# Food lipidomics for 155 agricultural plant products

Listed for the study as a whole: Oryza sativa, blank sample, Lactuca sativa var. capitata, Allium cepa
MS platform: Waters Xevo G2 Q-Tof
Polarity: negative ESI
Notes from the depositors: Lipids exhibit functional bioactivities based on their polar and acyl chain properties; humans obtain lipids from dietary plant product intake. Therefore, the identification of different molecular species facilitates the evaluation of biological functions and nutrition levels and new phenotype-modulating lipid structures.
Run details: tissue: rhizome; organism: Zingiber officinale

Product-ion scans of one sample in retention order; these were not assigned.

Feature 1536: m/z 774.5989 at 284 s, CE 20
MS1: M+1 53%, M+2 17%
 ProductMz     I(rel)
---------------------
  106.8472         14
  110.9854        575
  315.1791         12
  316.8881         14
  728.2505         12
  774.5967        999

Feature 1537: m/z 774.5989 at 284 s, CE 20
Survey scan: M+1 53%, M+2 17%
 ProductMz     I(rel)
---------------------
  102.0306          9
  110.9840        308
  134.0014          7
  162.0001          9
  211.0679         32
  272.3217          8
  338.3537          7
  383.3575          8
  390.2543         12
  402.1350          6
  409.2623         10
  715.3832         13
  756.8099          7
  774.5926        999

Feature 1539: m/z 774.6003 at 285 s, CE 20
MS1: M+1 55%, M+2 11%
 ProductMz     I(rel)
---------------------
  110.9846        665
  111.0559         47
  489.3168         22
  540.1774         15
  568.6077         16
  753.8676         18
  774.5948        999

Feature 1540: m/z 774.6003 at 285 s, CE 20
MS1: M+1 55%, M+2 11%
 ProductMz     I(rel)
---------------------
  110.9850        373
  111.9912         12
  283.2675         14
  493.4977         10
  544.5446          8
  575.5057         11
  627.3911          9
  774.6011        999

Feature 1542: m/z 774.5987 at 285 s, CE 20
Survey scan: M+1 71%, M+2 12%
 ProductMz     I(rel)
---------------------
  110.9847        601
  111.9932         15
  277.2157         24
  464.1243         23
  774.6015        999

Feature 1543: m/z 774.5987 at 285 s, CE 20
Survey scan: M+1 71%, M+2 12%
 ProductMz     I(rel)
---------------------
  110.9859        470
  255.2329         11
  285.2664         17
  391.2442         16
  502.9616         10
  772.7841         30
  774.5980        999

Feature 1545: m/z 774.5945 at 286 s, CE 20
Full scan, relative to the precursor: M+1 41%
 ProductMz     I(rel)
---------------------
  110.9843        766
  774.6049        999

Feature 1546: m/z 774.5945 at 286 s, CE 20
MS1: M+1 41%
 ProductMz     I(rel)
---------------------
  110.9824        536
  411.9638         37
  551.5296         11
  774.5995        999

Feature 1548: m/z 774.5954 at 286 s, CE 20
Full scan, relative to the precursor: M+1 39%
 ProductMz     I(rel)
---------------------
  110.9807        280
  110.9886        256
  111.0877         25
  111.9881         17
  114.9978         14
  134.9116         13
  199.8019         25
  374.9120         12
  390.2490         26
  453.0442         15
  594.9822         19
  647.0195         17
  716.5148         12
  756.6110         16
  767.2592         18
  772.3997         15
  774.6005        999

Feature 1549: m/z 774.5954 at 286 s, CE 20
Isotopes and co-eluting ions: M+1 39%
 ProductMz     I(rel)
---------------------
  110.9858        506
  111.9816         70
  121.0467         37
  164.8873         14
  354.0500         54
  403.4938         16
  438.4039         23
  603.0825         41
  760.6743         15
  774.5940        999

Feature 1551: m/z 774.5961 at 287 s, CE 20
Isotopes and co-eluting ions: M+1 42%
 ProductMz     I(rel)
---------------------
  102.8702         25
  110.9848        814
  111.0304         22
  153.9854         29
  169.9014         18
  278.2249         35
  355.3003         25
  540.0364         30
  742.5763         25
  774.5941        999

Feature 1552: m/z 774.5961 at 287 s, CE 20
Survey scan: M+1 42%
 ProductMz     I(rel)
---------------------
  110.9840        444
  115.9299         12
  134.9808         10
  600.6068         17
  774.5970        999

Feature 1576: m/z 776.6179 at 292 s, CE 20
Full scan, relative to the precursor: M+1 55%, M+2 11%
 ProductMz     I(rel)
---------------------
  110.9853        450
  111.9895         10
  121.0827         14
  131.1648         47
  521.7100         12
  740.5494         11
  776.6119        999

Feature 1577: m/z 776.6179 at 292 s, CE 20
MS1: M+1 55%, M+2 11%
 ProductMz     I(rel)
---------------------
  110.9854        800
  353.9183         20
  776.6108        999

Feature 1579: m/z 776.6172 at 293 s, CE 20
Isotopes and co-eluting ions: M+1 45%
 ProductMz     I(rel)
---------------------
  110.9855        544
  111.0293         45
  255.2292         15
  278.2250         11
  347.0688         65
  776.6181        999

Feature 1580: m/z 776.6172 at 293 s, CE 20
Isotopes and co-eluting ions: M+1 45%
 ProductMz     I(rel)
---------------------
  110.9858        422
  111.0361         19
  439.0093         12
  551.5689          9
  776.6165        999

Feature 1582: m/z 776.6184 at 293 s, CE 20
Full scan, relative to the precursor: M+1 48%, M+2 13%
 ProductMz     I(rel)
---------------------
  110.9851        558
  111.0396         52
  392.2632         13
  412.4160         12
  774.5818         12
  776.6165        999

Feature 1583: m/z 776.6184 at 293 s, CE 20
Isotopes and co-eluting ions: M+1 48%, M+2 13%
 ProductMz     I(rel)
---------------------
  110.9849        348
  112.9923          8
  309.3145         12
  323.0804          8
  360.3301          8
  383.3641          7
  423.1753          8
  776.6150        999

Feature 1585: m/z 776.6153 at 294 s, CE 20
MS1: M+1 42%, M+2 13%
 ProductMz     I(rel)
---------------------
  110.9851        521
  111.9901         12
  461.9349         49
  493.3172         28
  776.6174        999

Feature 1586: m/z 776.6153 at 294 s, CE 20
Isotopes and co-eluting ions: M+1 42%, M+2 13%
 ProductMz     I(rel)
---------------------
  110.9863        457
  111.0425         29
  446.4010         14
  776.6151        999

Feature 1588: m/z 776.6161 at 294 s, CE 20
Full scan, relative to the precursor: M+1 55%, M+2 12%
 ProductMz     I(rel)
---------------------
  110.9843        531
  112.9901         14
  776.6171        999

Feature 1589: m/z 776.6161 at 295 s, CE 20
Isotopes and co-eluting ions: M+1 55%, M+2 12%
 ProductMz     I(rel)
---------------------
  110.9854        479
  392.2683         12
  776.6184        999

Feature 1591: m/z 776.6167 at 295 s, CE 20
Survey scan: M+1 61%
 ProductMz     I(rel)
---------------------
  110.9842        761
  111.0185         19
  776.6152        999

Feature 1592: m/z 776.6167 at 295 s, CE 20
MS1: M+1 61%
 ProductMz     I(rel)
---------------------
  110.9862        434
  474.4550         12
  648.7531         10
  746.6050         10
  776.6159        999

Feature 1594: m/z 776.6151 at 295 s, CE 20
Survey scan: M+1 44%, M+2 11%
 ProductMz     I(rel)
---------------------
  110.9865        635
  120.1044         19
  255.2338         20
  381.3482         13
  383.3417         15
  392.2567         14
  474.5595         15
  744.5662         16
  776.6141        999

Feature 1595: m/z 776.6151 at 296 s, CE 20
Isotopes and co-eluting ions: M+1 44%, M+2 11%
 ProductMz     I(rel)
---------------------
  110.9562          8
  110.9863        357
  381.8992         11
  408.6842          8
  513.1484          9
  580.8667         10
  676.8299         22
  759.6421          9
  776.6157        999

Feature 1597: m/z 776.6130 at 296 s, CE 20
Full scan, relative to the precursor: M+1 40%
 ProductMz     I(rel)
---------------------
  110.9852        496
  111.0363         78
  131.8457         27
  231.8948         13
  438.0023         15
  774.5875         14
  776.6093        999

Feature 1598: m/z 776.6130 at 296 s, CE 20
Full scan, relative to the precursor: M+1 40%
 ProductMz     I(rel)
---------------------
  110.9852        572
  139.9262         21
  393.2595         17
  548.5368         17
  776.6179        999

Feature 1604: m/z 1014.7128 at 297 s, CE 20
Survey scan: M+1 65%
 ProductMz     I(rel)
---------------------
  255.2346        235
  255.2925         25
  256.2433         53
  279.2324        822
  280.2347        140
  280.3180         46
  391.2238         25
  440.2267         23
  496.2490         29
  752.4888         30
  753.4449         17
 1014.7140        999

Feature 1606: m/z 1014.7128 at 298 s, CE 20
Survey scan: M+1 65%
 ProductMz     I(rel)
---------------------
  255.2298        233
  255.2673         11
  256.2379         31
  279.2334        488
  280.2361        105
  410.2433         11
  440.2119         23
  496.2417         10
  734.4700         22
  752.4700         55
  753.4733         17
  758.4820         16
 1014.7100        999

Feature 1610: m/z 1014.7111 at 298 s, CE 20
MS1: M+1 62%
 ProductMz     I(rel)
---------------------
  255.2338        223
  256.2404         56
  279.2326        757
  280.2372        131
  281.2348         20
  440.2228         23
  752.4675         69
  759.4813         25
 1014.7155        999

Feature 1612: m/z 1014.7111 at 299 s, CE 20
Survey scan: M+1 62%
 ProductMz     I(rel)
---------------------
  255.2291        257
  256.2141         72
  256.2369         33
  277.2219         17
  279.2324        808
  280.2288        134
  999.7446         17
 1014.7095        999

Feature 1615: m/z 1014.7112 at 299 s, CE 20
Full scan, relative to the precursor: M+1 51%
 ProductMz     I(rel)
---------------------
  255.2297        200
  256.2330         37
  279.2034         77
  279.2333        574
  280.2366        107
  391.2265         15
  734.4249         13
  752.4747         43
  753.4924         12
  996.7636         14
 1014.7126        999

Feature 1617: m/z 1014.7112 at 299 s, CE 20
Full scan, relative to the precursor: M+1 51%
 ProductMz     I(rel)
---------------------
  255.2312        302
  256.2402         72
  279.2322        855
  280.2209        113
  280.2397         85
  734.4765         19
  753.4985         32
 1014.7160        999

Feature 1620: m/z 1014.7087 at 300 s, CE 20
 ProductMz     I(rel)
---------------------
  255.2313        212
  256.2359         33
  279.2322        819
  280.2369         91
  391.2351         20
  752.4746         31
 1014.7131        999

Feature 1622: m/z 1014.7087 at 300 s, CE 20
 ProductMz     I(rel)
---------------------
  255.2330        295
  256.2393         38
  257.2356         18
  279.2318        781
  280.2383        172
  496.2495         24
 1014.7122        999

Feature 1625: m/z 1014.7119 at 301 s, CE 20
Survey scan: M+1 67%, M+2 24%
 ProductMz     I(rel)
---------------------
  255.2357        155
  279.2332        999
  280.2339        118
  281.2375         23
  391.2351         24
  440.2221         47
  752.4556         20
 1014.7168        946

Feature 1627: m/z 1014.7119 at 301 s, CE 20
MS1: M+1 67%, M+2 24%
 ProductMz     I(rel)
---------------------
  255.2350        125
  256.2213         20
  256.2408         33
  279.2330        674
  280.2448         58
  440.2190         42
  441.2470         22
  671.4845         15
  752.4745         38
  753.4870         18
  776.4745         19
  996.8419         20
 1014.7097        999

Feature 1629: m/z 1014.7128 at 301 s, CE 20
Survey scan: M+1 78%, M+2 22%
 ProductMz     I(rel)
---------------------
  255.2322        243
  256.2467         64
  279.2328        999
  280.2352        174
  391.2265         44
  409.2364         24
  440.2078         30
  440.3056         58
  458.0983         30
  752.4701         37
  754.5028         21
 1014.7188        989

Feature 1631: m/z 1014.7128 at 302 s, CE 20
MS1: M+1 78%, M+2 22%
 ProductMz     I(rel)
---------------------
  205.7800         16
  255.2246         64
  255.2385        102
  255.2637         16
  256.2433         60
  279.2348        518
  280.1896         20
  280.2354        119
  440.2097         39
  556.1138         11
  641.7305         22
  671.4619         12
  752.4837         12
  753.5295         30
  759.4528         18
 1014.7154        999

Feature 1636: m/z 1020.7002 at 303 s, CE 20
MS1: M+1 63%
 ProductMz     I(rel)
---------------------
  153.0031         31
  277.2148         40
  279.2322        999
  280.2374        196
  702.5037         29
  741.4738         24
  756.4788         35
  758.4571         33
  759.4661         36
  994.7137         20
 1018.6769         23
 1020.7010        717

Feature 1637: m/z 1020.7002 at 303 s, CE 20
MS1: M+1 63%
 ProductMz     I(rel)
---------------------
  274.7020         98
  277.2302         45
  278.2154         52
  279.2299        990
  280.2270        113
  281.2378         34
  422.2146         29
  725.3670         26
  740.4799         27
  758.4802         40
 1020.6998        999

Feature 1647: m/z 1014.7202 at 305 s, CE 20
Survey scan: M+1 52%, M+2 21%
 ProductMz     I(rel)
---------------------
  255.2333        203
  256.2378         61
  266.9319         12
  279.2336        473
  279.2990         32
  280.2337         57
  280.2512        109
  316.8981         13
  391.2286         81
  413.8581         16
  440.2093         23
  444.4108         13
  734.4871         18
  735.4797         25
  744.0336         31
  752.4927         63
  753.4960         24
 1014.7151        999

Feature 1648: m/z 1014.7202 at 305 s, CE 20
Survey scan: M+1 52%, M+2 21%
 ProductMz     I(rel)
---------------------
  255.2398        147
  256.2337         38
  279.2351        914
  279.3443         49
  280.2328        163
  391.2352         25
  735.4941         25
  752.4774         41
 1014.7137        999

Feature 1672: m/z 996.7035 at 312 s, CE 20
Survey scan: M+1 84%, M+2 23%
 ProductMz     I(rel)
---------------------
  152.9948         25
  253.2206         23
  255.2289        343
  256.2382         99
  277.2126         45
  279.2070        130
  279.2311        999
  280.2362        169
  280.2879         40
  391.2165         25
  478.2322         52
  734.4941         27
  994.6607         25
  996.6998        840

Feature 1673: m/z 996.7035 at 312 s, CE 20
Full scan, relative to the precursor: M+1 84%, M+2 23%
 ProductMz     I(rel)
---------------------
  255.2321        229
  256.2372         27
  277.2220        110
  279.2318        988
  280.2105        104
  280.2376        102
  281.2413         23
  422.2159         40
  478.2450         21
  734.4806         26
  996.7033        999

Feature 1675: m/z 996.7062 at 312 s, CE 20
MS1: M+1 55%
 ProductMz     I(rel)
---------------------
  255.2350        245
  255.2531         77
  256.2147         19
  256.2374         47
  277.2231         46
  279.2321        781
  280.2334        103
  391.2308         18
  422.2214         19
  478.2352         21
  734.4765         16
  735.4717         18
  994.6859         29
  996.7016        999

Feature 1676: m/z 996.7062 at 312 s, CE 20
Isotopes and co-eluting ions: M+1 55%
 ProductMz     I(rel)
---------------------
  255.2341        211
  256.2337         56
  277.2212         57
  279.2329        999
  280.2376        260
  478.2410         59
  567.0424         25
  734.4912         45
  735.4608         41
  994.6852         34
  996.7071        955

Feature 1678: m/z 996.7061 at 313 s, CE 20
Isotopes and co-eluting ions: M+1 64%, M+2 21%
 ProductMz     I(rel)
---------------------
  255.2328        327
  277.2149         28
  278.2174         32
  279.2328        873
  279.3028         20
  280.2380        156
  422.2079         37
  734.4763         25
  751.4600         32
  996.7101        999

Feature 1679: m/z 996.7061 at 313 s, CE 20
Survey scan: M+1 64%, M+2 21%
 ProductMz     I(rel)
---------------------
  255.2342        332
  256.2419         67
  277.2019         38
  278.2213         33
  279.2329        833
  280.2375        191
  281.2423         33
  412.9204         30
  422.1971         54
  478.2335         17
  661.9737         20
  734.4750         19
  735.4791         45
  996.7041        999

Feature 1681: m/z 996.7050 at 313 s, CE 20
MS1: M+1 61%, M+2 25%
 ProductMz     I(rel)
---------------------
  255.2318        266
  256.2353         89
  277.2152         23
  279.2327        881
  280.2366        122
  422.2068         22
  478.2249         23
  734.4752         37
  996.7051        999

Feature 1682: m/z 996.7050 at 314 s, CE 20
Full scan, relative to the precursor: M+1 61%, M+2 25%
 ProductMz     I(rel)
---------------------
  152.9964         28
  255.2332        304
  256.2348         58
  277.2155         40
  279.2303        923
  280.2365         73
  996.7006        999

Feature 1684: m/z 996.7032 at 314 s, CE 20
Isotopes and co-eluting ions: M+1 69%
 ProductMz     I(rel)
---------------------
  255.2346        268
  256.2362         37
  278.2255         26
  279.2339        913
  280.2383        164
  734.4788         21
  996.7061        999

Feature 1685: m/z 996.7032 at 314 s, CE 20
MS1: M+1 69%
 ProductMz     I(rel)
---------------------
  255.2326        314
  256.2357         41
  277.2183         79
  278.2234         26
  279.2322        999
  280.2384         89
  422.2112         29
  734.4700         63
  910.4705         20
  996.7045        987

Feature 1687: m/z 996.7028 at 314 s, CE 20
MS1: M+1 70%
 ProductMz     I(rel)
---------------------
  255.2355        244
  256.2341         26
  277.2169         38
  279.2321        860
  279.3037         18
  280.2352        148
  496.2561         27
  734.4908         28
  996.7023        999

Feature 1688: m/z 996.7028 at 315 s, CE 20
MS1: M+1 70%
 ProductMz     I(rel)
---------------------
  153.0087         14
  255.2340        302
  255.3006         28
  256.2370         42
  277.2174         28
  278.2156         46
  279.2338        673
  279.3433         20
  280.2361        151
  391.2156         17
  415.2200         16
  422.2092         35
  734.4786         42
  735.4698         15
  994.6857         16
  996.7046        999

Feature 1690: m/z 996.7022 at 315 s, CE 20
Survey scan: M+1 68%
 ProductMz     I(rel)
---------------------
  147.0392         25
  255.2328        307
  256.2393         28
  277.2171         62
  278.2206         22
  279.2331        881
  280.2364        169
  391.2160         21
  734.4949         33
  740.4539         23
  996.7032        999

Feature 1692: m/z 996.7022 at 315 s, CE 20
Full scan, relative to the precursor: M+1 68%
 ProductMz     I(rel)
---------------------
  152.9963         27
  255.2333        307
  256.2371         66
  277.2218         70
  278.2243         22
  278.2439         16
  279.2323        682
  280.2375        188
  422.2149         29
  734.4673         64
  994.6768         21
  996.7072        999

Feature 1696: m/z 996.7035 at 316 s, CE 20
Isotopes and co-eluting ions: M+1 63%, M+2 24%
 ProductMz     I(rel)
---------------------
  201.8608         18
  255.2294        332
  277.2150         79
  278.2220         40
  279.2330        819
  280.2380         79
  391.2251         17
  478.2508         26
  734.4775         42
  994.6940         21
  996.7046        999

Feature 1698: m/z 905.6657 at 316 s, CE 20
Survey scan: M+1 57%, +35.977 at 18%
 ProductMz     I(rel)
---------------------
  194.9386         81
  528.3282         42
  842.6774        220
  843.6925         49
  844.6389         55
  905.6719        999

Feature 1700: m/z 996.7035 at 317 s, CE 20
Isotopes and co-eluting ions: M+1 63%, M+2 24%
 ProductMz     I(rel)
---------------------
  154.0046         16
  255.2372        216
  256.2385         29
  277.2190        102
  278.2211         42
  279.2337        630
  279.3156         29
  280.2366        105
  280.2652         15
  281.2363         22
  422.1832         16
  478.2443         23
  717.4532         15
  734.4576         51
  736.4840         18
  760.4388         22
  994.6946         42
  996.7029        999

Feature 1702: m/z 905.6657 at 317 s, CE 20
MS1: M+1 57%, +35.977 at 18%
 ProductMz     I(rel)
---------------------
  438.3852         77
  528.2908         30
  669.8985         39
  902.5905         56
  905.6707        999

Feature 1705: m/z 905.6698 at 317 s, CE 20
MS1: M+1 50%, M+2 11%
 ProductMz     I(rel)
---------------------
  143.0577         33
  150.0504         56
  187.9288         30
  202.8744         84
  209.0042         38
  476.7682         30
  520.6983         31
  538.6099         69
  539.1891         38
  792.3793         56
  843.6075         72
  844.6477         41
  905.6680        999

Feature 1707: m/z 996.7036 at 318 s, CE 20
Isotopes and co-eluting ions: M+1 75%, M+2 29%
 ProductMz     I(rel)
---------------------
  227.8008         26
  255.2334        263
  255.2572        139
  256.2382         23
  277.2155         69
  277.2345         20
  278.2378         73
  279.2322        671
  279.3243         19
  280.2234         88
  280.2464        126
  282.7702         17
  422.2088         29
  682.2856         25
  734.4694         41
  735.4581         36
  994.6735         47
  996.6967        999

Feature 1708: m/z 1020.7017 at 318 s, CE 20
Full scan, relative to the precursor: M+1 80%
 ProductMz     I(rel)
---------------------
  279.2305        999
  280.2419        190
  281.2411         27
  758.4727         37
 1020.6988        975

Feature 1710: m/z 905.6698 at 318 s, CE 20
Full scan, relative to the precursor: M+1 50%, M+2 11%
 ProductMz     I(rel)
---------------------
  464.3949        630
  625.3265        274
  830.5574        465
  842.6597        999
  887.6389        575

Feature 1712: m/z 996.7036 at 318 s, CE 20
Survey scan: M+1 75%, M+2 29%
 ProductMz     I(rel)
---------------------
  153.1158         26
  255.2392        261
  277.2170         92
  279.2338        951
  280.2453         83
  424.2454         32
  758.4611         32
  994.6909         34
  996.6963        999

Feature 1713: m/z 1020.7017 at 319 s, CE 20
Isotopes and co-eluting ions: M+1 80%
 ProductMz     I(rel)
---------------------
  152.9973         22
  279.2330        878
  280.2370        195
  281.2318         57
  416.2360         19
  478.2429         30
  758.4790         27
 1020.6971        999

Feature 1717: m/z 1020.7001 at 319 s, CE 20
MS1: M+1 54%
 ProductMz     I(rel)
---------------------
  279.2332        999
  280.2368        234
  281.2518         26
  422.2149         33
  741.4683         29
  758.4741         33
  759.4858         30
  890.5504         21
 1020.6938        747

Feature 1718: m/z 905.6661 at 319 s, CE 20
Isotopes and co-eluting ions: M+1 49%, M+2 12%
 ProductMz     I(rel)
---------------------
  122.9041        357
  123.9409        257
  161.0480        999
  178.8886        628
  842.6143        357

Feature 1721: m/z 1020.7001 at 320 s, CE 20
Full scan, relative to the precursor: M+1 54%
 ProductMz     I(rel)
---------------------
  279.2336        787
  279.3362         46
  280.2415        166
  281.2441         25
  422.2097         35
  758.4965         74
  759.4905         28
 1008.2250         18
 1020.6953        999

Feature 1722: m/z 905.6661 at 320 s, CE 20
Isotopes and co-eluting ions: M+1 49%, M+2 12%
 ProductMz     I(rel)
---------------------
  164.9047         45
  504.3417         43
  643.3564         52
  844.6531         47
  852.5572         47
  894.9192         84
  905.6623        999

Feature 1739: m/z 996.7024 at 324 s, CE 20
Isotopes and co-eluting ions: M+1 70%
 ProductMz     I(rel)
---------------------
  255.2321        209
  256.2366         30
  277.2155         18
  279.2321        665
  280.2376         59
  422.2388         14
  734.4769         24
  758.3300         14
  996.7028        999

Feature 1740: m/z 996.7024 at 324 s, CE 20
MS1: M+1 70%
 ProductMz     I(rel)
---------------------
  255.2325        333
  256.2301         22
  279.2318        879
  280.2408         73
  281.2298         23
  478.2328         24
  734.4731         21
  996.7075        999
